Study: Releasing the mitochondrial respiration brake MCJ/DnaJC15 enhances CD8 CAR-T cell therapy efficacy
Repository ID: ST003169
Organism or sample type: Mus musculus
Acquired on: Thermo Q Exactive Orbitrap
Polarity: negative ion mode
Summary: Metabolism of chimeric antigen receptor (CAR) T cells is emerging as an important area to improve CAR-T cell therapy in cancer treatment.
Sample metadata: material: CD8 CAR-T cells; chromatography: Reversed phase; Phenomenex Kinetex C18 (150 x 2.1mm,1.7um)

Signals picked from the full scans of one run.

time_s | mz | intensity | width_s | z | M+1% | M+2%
121 | 626.331 | 3.1e5 | 8 | - | - | -
121 | 682.358 | 2.9e5 | 6 | - | - | -
121 | 455.268 | 2.7e5 | 3 | - | - | -
121 | 732.373 | 2.6e5 | 5 | - | - | -
121 | 576.331 | 2.6e5 | 12 | - | - | -
121 | 713.375 | 2.5e5 | 2 | - | - | -
121 | 774.420 | 2.4e5 | 6 | - | - | -
121 | 744.409 | 2.3e5 | 12 | - | - | -
121 | 325.202 | 2.2e5 | 14 | - | - | -
121 | 720.374 | 2.2e5 | 5 | - | - | -
121 | 705.382 | 2.1e5 | 7 | - | - | -
121 | 804.576 | 2.1e5 | 15 | - | - | -
121 | 680.342 | 2.0e5 | 8 | - | - | -
121 | 402.232 | 1.8e5 | 2 | - | - | -
121 | 934.530 | 1.7e5 | 14 | - | - | -
121 | 378.141 | 1.5e5 | 1 | - | - | -
121 | 782.446 | 1.5e5 | 5 | - | - | -
121 | 663.335 | 1.4e5 | 3 | - | - | -
121 | 573.329 | 1.3e5 | 4 | - | - | -
121 | 221.155 | 5.4e5 | 4 | - | - | -
121 | 680.378 | 5.0e5 | 9 | - | - | -
121 | 642.363 | 4.3e5 | 8 | - | - | -
121 | 269.176 | 4.1e5 | 5 | - | - | -
121 | 654.363 | 3.8e5 | 6 | - | - | -
121 | 207.103 | 3.7e5 | 14 | - | - | -
121 | 270.208 | 3.6e5 | 3 | - | - | -
121 | 662.368 | 3.2e5 | 8 | - | - | -
121 | 948.544 | 3.2e5 | 6 | - | - | -
121 | 676.383 | 2.7e5 | 12 | - | - | -
121 | 924.539 | 2.6e5 | 13 | - | - | -
121 | 356.172 | 2.5e5 | 3 | - | - | -
121 | 562.315 | 2.3e5 | 13 | - | - | -
121 | 329.153 | 2.3e5 | 3 | - | - | -
121 | 457.244 | 2.1e5 | 6 | - | - | -
121 | 858.478 | 2.0e5 | 15 | - | - | -
121 | 216.169 | 1.9e5 | 4 | - | - | -
121 | 902.503 | 1.9e5 | 10 | - | - | -
121 | 660.352 | 1.8e5 | 7 | - | - | -
121 | 856.498 | 1.7e5 | 13 | - | - | -
121 | 818.482 | 1.7e5 | 1 | - | - | -
121 | 874.472 | 1.6e5 | 8 | - | - | -
121 | 760.404 | 1.5e5 | 8 | - | - | -
121 | 772.403 | 1.4e5 | 3 | - | - | -
122 | 351.221 | 4.1e5 | 2 | - | - | -
122 | 313.202 | 1.7e5 | 7 | - | - | -
122 | 632.357 | 1.4e5 | 5 | - | - | -
122 | 427.234 | 1.2e5 | 2 | - | - | -
122 | 762.420 | 5.5e5 | 11 | - | - | -
122 | 263.129 | 5.0e5 | 22 | - | - | -
122 | 747.564 | 4.1e5 | 16 | 1 | 42 | -
122 | 469.283 | 3.0e5 | 3 | - | - | -
122 | 692.378 | 2.9e5 | 11 | - | - | -
122 | 780.430 | 2.4e5 | 13 | - | - | -
122 | 635.340 | 1.9e5 | 5 | - | - | -
122 | 237.113 | 1.9e5 | 16 | - | - | -
122 | 764.435 | 1.6e5 | 10 | - | - | -
122 | 141.092 | 1.6e5 | 4 | - | - | -
122 | 99.082 | 1.3e5 | 5 | - | - | -
122 | 708.409 | 4.3e5 | 10 | - | - | -
122 | 628.362 | 4.3e5 | 9 | - | - | -
122 | 761.581 | 4.1e5 | 13 | 1 | 50 | -
122 | 297.047 | 3.6e5 | 4 | - | - | -
122 | 401.302 | 3.2e5 | 3 | - | - | -
122 | 520.304 | 2.6e5 | 11 | - | - | -
122 | 387.286 | 2.5e5 | 3 | - | - | -
122 | 590.347 | 1.9e5 | 13 | - | - | -
122 | 407.192 | 1.9e5 | 2 | - | - | -
122 | 311.117 | 1.7e5 | 14 | - | - | -
122 | 643.366 | 1.5e5 | 5 | - | - | -
122 | 820.462 | 1.5e5 | 8 | - | - | -
122 | 858.513 | 1.3e5 | 9 | - | - | -
122 | 802.487 | 1.2e5 | 2 | - | - | -
122 | 443.229 | 1.2e5 | 4 | - | - | -
122 | 303.160 | 5.3e5 | 17 | - | - | -
122 | 235.170 | 4.9e5 | 3 | - | - | -
122 | 662.331 | 4.1e5 | 5 | - | - | -
122 | 802.560 | 3.4e5 | 16 | - | - | -
122 | 546.320 | 3.0e5 | 12 | - | - | -
122 | 415.234 | 2.9e5 | 10 | - | - | -
122 | 718.394 | 2.5e5 | 13 | - | - | -
122 | 179.108 | 2.5e5 | 12 | - | - | -
122 | 327.218 | 2.5e5 | 9 | - | - | -
122 | 900.524 | 2.5e5 | 11 | - | - | -
122 | 880.499 | 2.4e5 | 8 | - | - | -
122 | 604.363 | 2.4e5 | 11 | - | - | -
122 | 690.363 | 2.4e5 | 8 | - | - | -
122 | 261.150 | 2.4e5 | 12 | - | - | -
122 | 752.435 | 2.3e5 | 8 | - | - | -
122 | 962.559 | 2.3e5 | 12 | - | - | -
122 | 97.030 | 2.2e5 | 24 | - | - | -
122 | 692.414 | 2.2e5 | 7 | - | - | -
122 | 592.326 | 1.9e5 | 8 | - | - | -
122 | 279.160 | 1.5e5 | 3 | - | - | -
122 | 450.234 | 1.4e5 | 2 | - | - | -
122 | 627.335 | 1.3e5 | 6 | - | - | -
122 | 167.071 | 1.2e5 | 2 | - | - | -
122 | 649.355 | 1.1e5 | 3 | - | - | -
123 | 923.533 | 6.2e5 | 14 | - | - | -
123 | 446.170 | 5.5e5 | 14 | - | - | -
123 | 284.268 | 5.2e5 | 25 | - | - | -
